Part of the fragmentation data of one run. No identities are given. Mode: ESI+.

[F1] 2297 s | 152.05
| m/z | rel. int. |
|---|---|
| 58.0662 | 304 |
| 59.0741 | 326 |
| 81.0708 | 42 |
| 152.0477 | 999 |

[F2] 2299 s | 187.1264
| m/z | rel. int. |
|---|---|
| 71.1104 | 29 |
| 83.0864 | 206 |
| 88.0224 | 999 |
| 91.5062 | 31 |
| 187.1270 | 412 |

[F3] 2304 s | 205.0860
| m/z | rel. int. |
|---|---|
| 57.0710 | 254 |
| 70.0403 | 49 |
| 116.0535 | 109 |
| 149.0241 | 999 |

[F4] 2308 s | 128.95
| m/z | rel. int. |
|---|---|
| 55.0552 | 461 |
| 62.9828 | 999 |
| 69.0710 | 224 |
| 83.0864 | 293 |

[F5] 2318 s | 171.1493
| m/z | rel. int. |
|---|---|
| 72.0454 | 452 |
| 83.0863 | 134 |
| 89.0718 | 999 |
| 171.1495 | 975 |

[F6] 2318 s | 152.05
| m/z | rel. int. |
|---|---|
| 58.0663 | 261 |
| 59.0740 | 355 |
| 107.0869 | 50 |
| 136.1264 | 35 |
| 152.0479 | 999 |

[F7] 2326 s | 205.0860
| m/z | rel. int. |
|---|---|
| 57.0708 | 197 |
| 86.0694 | 51 |
| 116.0533 | 133 |
| 149.0238 | 999 |

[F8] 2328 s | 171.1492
| m/z | rel. int. |
|---|---|
| 60.9278 | 35 |
| 72.0453 | 691 |
| 83.0863 | 194 |
| 89.0717 | 941 |
| 171.1495 | 999 |

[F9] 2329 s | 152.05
| m/z | rel. int. |
|---|---|
| 52.0797 | 36 |
| 58.0662 | 246 |
| 59.0740 | 349 |
| 107.0862 | 49 |
| 152.0476 | 999 |

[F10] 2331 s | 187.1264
| m/z | rel. int. |
|---|---|
| 65.0911 | 28 |
| 83.0862 | 126 |
| 88.0223 | 999 |
| 187.1266 | 301 |

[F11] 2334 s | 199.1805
| m/z | rel. int. |
|---|---|
| 69.0709 | 305 |
| 74.0974 | 999 |
| 100.0762 | 271 |
| 111.1177 | 241 |
| 199.1808 | 215 |

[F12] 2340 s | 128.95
| m/z | rel. int. |
|---|---|
| 55.0554 | 153 |
| 62.9828 | 162 |
| 112.8402 | 68 |
| 128.9539 | 999 |

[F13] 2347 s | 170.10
| m/z | rel. int. |
|---|---|
| 50.0679 | 30 |
| 72.0454 | 285 |
| 75.9048 | 40 |
| 89.0718 | 406 |
| 170.0968 | 999 |

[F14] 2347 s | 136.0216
| m/z | rel. int. |
|---|---|
| 79.1110 | 62 |
| 81.0708 | 149 |
| 83.9419 | 61 |
| 93.0705 | 63 |
| 95.0864 | 130 |
| 136.0218 | 999 |

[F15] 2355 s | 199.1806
| m/z | rel. int. |
|---|---|
| 69.0709 | 368 |
| 74.0974 | 999 |
| 100.0764 | 298 |
| 111.1175 | 238 |
| 199.1812 | 270 |

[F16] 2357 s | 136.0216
| m/z | rel. int. |
|---|---|
| 55.0097 | 52 |
| 81.0660 | 58 |
| 81.0707 | 110 |
| 82.1040 | 49 |
| 95.0864 | 72 |
| 136.0219 | 999 |

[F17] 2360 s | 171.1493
| m/z | rel. int. |
|---|---|
| 67.0781 | 37 |
| 72.0454 | 614 |
| 83.0865 | 68 |
| 89.0718 | 999 |
| 171.1496 | 873 |

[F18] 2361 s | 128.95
| m/z | rel. int. |
|---|---|
| 55.0554 | 309 |
| 59.0506 | 167 |
| 62.9828 | 999 |
| 69.8956 | 142 |

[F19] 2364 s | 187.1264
| m/z | rel. int. |
|---|---|
| 83.0863 | 141 |
| 88.0223 | 999 |
| 105.0485 | 36 |
| 130.9392 | 60 |
| 187.1267 | 362 |

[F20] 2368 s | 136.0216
| m/z | rel. int. |
|---|---|
| 81.0707 | 89 |
| 85.9899 | 55 |
| 93.0707 | 108 |
| 136.0221 | 999 |

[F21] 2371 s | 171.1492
| m/z | rel. int. |
|---|---|
| 72.0455 | 483 |
| 83.0866 | 58 |
| 89.0718 | 999 |
| 114.9621 | 55 |
| 171.1499 | 849 |

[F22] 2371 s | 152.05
| m/z | rel. int. |
|---|---|
| 58.0662 | 263 |
| 59.0740 | 347 |
| 81.0708 | 46 |
| 107.0864 | 56 |
| 152.0476 | 999 |

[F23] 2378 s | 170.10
| m/z | rel. int. |
|---|---|
| 52.9884 | 38 |
| 72.0453 | 284 |
| 89.0718 | 503 |
| 129.8595 | 47 |
| 170.0969 | 999 |

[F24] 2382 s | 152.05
| m/z | rel. int. |
|---|---|
| 50.0317 | 28 |
| 58.0664 | 289 |
| 59.0741 | 301 |
| 97.0449 | 37 |
| 152.0478 | 999 |

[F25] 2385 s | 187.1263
| m/z | rel. int. |
|---|---|
| 83.0864 | 153 |
| 88.0223 | 999 |
| 130.9382 | 36 |
| 184.7978 | 27 |
| 187.1268 | 334 |

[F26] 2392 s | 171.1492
| m/z | rel. int. |
|---|---|
| 72.0454 | 486 |
| 83.0864 | 40 |
| 89.0717 | 999 |
| 120.1057 | 39 |
| 171.1496 | 806 |

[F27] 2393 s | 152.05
| m/z | rel. int. |
|---|---|
| 58.0090 | 31 |
| 58.0661 | 216 |
| 59.0740 | 296 |
| 79.9222 | 32 |
| 122.0732 | 32 |
| 152.0475 | 999 |

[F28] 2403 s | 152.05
| m/z | rel. int. |
|---|---|
| 53.9690 | 26 |
| 58.0662 | 222 |
| 59.0740 | 320 |
| 152.0477 | 999 |

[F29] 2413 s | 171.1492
| m/z | rel. int. |
|---|---|
| 61.8885 | 36 |
| 72.0454 | 611 |
| 89.0718 | 999 |
| 89.1019 | 35 |
| 171.1496 | 927 |

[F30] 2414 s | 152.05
| m/z | rel. int. |
|---|---|
| 57.0278 | 29 |
| 58.0662 | 328 |
| 59.0741 | 417 |
| 70.0303 | 34 |
| 72.9432 | 29 |
| 152.0477 | 999 |

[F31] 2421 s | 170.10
| m/z | rel. int. |
|---|---|
| 61.8082 | 41 |
| 69.7516 | 37 |
| 72.0453 | 303 |
| 77.8404 | 44 |
| 89.0717 | 587 |
| 106.2388 | 40 |
| 112.3560 | 41 |
| 149.6475 | 45 |
| 170.0969 | 999 |

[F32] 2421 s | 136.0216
| m/z | rel. int. |
|---|---|
| 50.9803 | 45 |
| 58.9826 | 62 |
| 81.0709 | 143 |
| 91.0550 | 66 |
| 136.0218 | 999 |

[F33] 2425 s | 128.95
| m/z | rel. int. |
|---|---|
| 55.0553 | 444 |
| 62.9826 | 999 |
| 83.0860 | 253 |

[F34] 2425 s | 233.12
| m/z | rel. int. |
|---|---|
| 53.9401 | 30 |
| 65.0810 | 29 |
| 69.0344 | 147 |
| 70.0342 | 41 |
| 112.0740 | 65 |
| 124.9881 | 36 |
| 144.9929 | 150 |
| 149.0600 | 999 |
| 205.1228 | 722 |
| 233.1178 | 296 |

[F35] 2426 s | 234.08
| m/z | rel. int. |
|---|---|
| 50.9417 | 31 |
| 57.0712 | 45 |
| 59.9045 | 34 |
| 69.0344 | 199 |
| 128.9538 | 93 |
| 134.8626 | 41 |
| 144.9931 | 393 |
| 149.0601 | 999 |
| 150.0634 | 200 |
| 205.1228 | 627 |
| 206.1260 | 75 |

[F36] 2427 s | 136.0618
| m/z | rel. int. |
|---|---|
| 79.0550 | 19 |
| 107.0863 | 15 |
| 134.0696 | 13 |
| 136.0622 | 999 |

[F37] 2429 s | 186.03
| m/z | rel. int. |
|---|---|
| 58.0073 | 32 |
| 88.0224 | 686 |
| 105.9204 | 48 |
| 118.1122 | 45 |
| 130.9388 | 59 |
| 163.0183 | 999 |
| 181.0293 | 796 |

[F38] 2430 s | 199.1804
| m/z | rel. int. |
|---|---|
| 69.0709 | 251 |
| 74.0974 | 999 |
| 95.0615 | 37 |
| 97.0799 | 25 |
| 100.0766 | 316 |
| 111.1177 | 220 |
| 151.9458 | 28 |
| 199.1807 | 257 |

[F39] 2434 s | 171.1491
| m/z | rel. int. |
|---|---|
| 52.9624 | 21 |
| 72.0453 | 550 |
| 83.0865 | 90 |
| 89.0718 | 999 |
| 171.1496 | 929 |

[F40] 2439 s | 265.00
| m/z | rel. int. |
|---|---|
| 115.9015 | 23 |
| 196.9674 | 36 |
| 223.9772 | 294 |
| 241.9879 | 999 |
| 256.0039 | 287 |
| 265.0038 | 777 |

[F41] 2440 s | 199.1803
| m/z | rel. int. |
|---|---|
| 55.0553 | 29 |
| 69.0709 | 479 |
| 71.0501 | 25 |
| 74.0974 | 999 |
| 83.0863 | 28 |
| 87.9333 | 21 |
| 100.0764 | 212 |
| 111.1175 | 496 |
| 199.1815 | 274 |

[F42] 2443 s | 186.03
| m/z | rel. int. |
|---|---|
| 51.9203 | 37 |
| 64.0038 | 44 |
| 70.0869 | 48 |
| 83.0866 | 85 |
| 88.0224 | 999 |
| 128.9532 | 67 |
| 130.9396 | 70 |
| 163.0184 | 490 |
| 181.0289 | 332 |

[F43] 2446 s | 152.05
| m/z | rel. int. |
|---|---|
| 58.0662 | 302 |
| 59.0740 | 385 |
| 152.0476 | 999 |

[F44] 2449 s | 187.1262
| m/z | rel. int. |
|---|---|
| 83.0864 | 137 |
| 88.0224 | 999 |
| 105.0490 | 36 |
| 128.9541 | 40 |
| 187.1264 | 357 |

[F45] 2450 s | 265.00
| m/z | rel. int. |
|---|---|
| 196.9673 | 27 |
| 223.9776 | 337 |
| 241.9879 | 999 |
| 256.0038 | 278 |

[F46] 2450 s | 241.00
| m/z | rel. int. |
|---|---|
| 60.0454 | 88 |
| 61.0606 | 22 |
| 75.9261 | 20 |
| 213.9935 | 215 |
| 218.9010 | 26 |
| 223.9771 | 105 |
| 232.0038 | 134 |
| 239.0007 | 23 |
| 241.0039 | 999 |

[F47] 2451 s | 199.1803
| m/z | rel. int. |
|---|---|
| 69.0709 | 284 |
| 72.0456 | 24 |
| 74.0974 | 999 |
| 75.1006 | 23 |
| 100.0764 | 344 |
| 102.0597 | 24 |
| 111.1177 | 182 |
| 117.1031 | 31 |
| 199.1812 | 252 |

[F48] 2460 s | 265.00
| m/z | rel. int. |
|---|---|
| 223.9774 | 322 |
| 241.9881 | 999 |
| 256.0034 | 254 |

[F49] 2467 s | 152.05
| m/z | rel. int. |
|---|---|
| 58.0662 | 288 |
| 59.0740 | 377 |
| 72.9693 | 32 |
| 152.0477 | 999 |

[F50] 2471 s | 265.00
| m/z | rel. int. |
|---|---|
| 196.9667 | 28 |
| 223.9778 | 383 |
| 241.9882 | 999 |
| 256.0038 | 275 |

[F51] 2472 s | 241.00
| m/z | rel. int. |
|---|---|
| 213.9933 | 999 |
| 223.9781 | 514 |
| 232.0040 | 735 |

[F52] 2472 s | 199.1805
| m/z | rel. int. |
|---|---|
| 69.0709 | 258 |
| 74.0974 | 999 |
| 100.0766 | 278 |
| 111.1175 | 167 |
| 148.1001 | 23 |
| 154.0995 | 26 |
| 199.1820 | 268 |

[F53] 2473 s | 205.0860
| m/z | rel. int. |
|---|---|
| 56.0944 | 28 |
| 57.0710 | 208 |
| 66.2686 | 26 |
| 105.3058 | 38 |
| 116.0535 | 145 |
| 149.0238 | 999 |

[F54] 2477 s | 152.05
| m/z | rel. int. |
|---|---|
| 58.0662 | 183 |
| 59.0740 | 366 |
| 63.3345 | 33 |
| 70.2465 | 31 |
| 74.8451 | 39 |
| 76.3303 | 32 |
| 82.1478 | 32 |
| 89.5433 | 38 |
| 93.7213 | 38 |
| 152.0478 | 999 |

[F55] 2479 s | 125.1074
| m/z | rel. int. |
|---|---|
| 83.0611 | 47 |
| 111.0213 | 312 |
| 125.1077 | 999 |

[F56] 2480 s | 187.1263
| m/z | rel. int. |
|---|---|
| 83.0864 | 160 |
| 88.0223 | 999 |
| 104.9930 | 24 |
| 187.1265 | 320 |

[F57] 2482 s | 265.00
| m/z | rel. int. |
|---|---|
| 223.9774 | 368 |
| 241.9880 | 999 |
| 256.0042 | 281 |

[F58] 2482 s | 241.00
| m/z | rel. int. |
|---|---|
| 79.0436 | 25 |
| 80.8893 | 26 |
| 102.9645 | 26 |
| 213.9933 | 246 |
| 223.9775 | 111 |
| 232.0033 | 150 |
| 241.0040 | 999 |

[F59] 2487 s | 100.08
| m/z | rel. int. |
|---|---|
| 55.0553 | 113 |
| 59.0614 | 999 |
| 60.0454 | 45 |
| 83.0864 | 193 |
| 100.0764 | 594 |

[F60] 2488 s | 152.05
| m/z | rel. int. |
|---|---|
| 58.0662 | 318 |
| 59.0740 | 314 |
| 88.0203 | 47 |
| 152.0479 | 999 |

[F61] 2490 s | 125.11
| m/z | rel. int. |
|---|---|
| 90.0524 | 29 |
| 111.0214 | 261 |
| 125.1079 | 999 |

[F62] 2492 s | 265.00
| m/z | rel. int. |
|---|---|
| 223.9774 | 372 |
| 241.9881 | 999 |
| 256.0033 | 266 |
| 265.0040 | 799 |

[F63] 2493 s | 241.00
| m/z | rel. int. |
|---|---|
| 177.8437 | 35 |
| 213.9934 | 314 |
| 223.9777 | 80 |
| 232.0033 | 214 |
| 241.0040 | 999 |

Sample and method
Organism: Sphingomonas_sp
Acquired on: Q Exactive
Preparation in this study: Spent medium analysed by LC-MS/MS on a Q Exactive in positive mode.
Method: Q Exactive, positive mode, LC-MS/MS
Material: spent medium
Treatment: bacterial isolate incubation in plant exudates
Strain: URHD0057
Title: Avena isolates exudates uptake
Keywords: Avena, isolates, exudates, uptake
Accession: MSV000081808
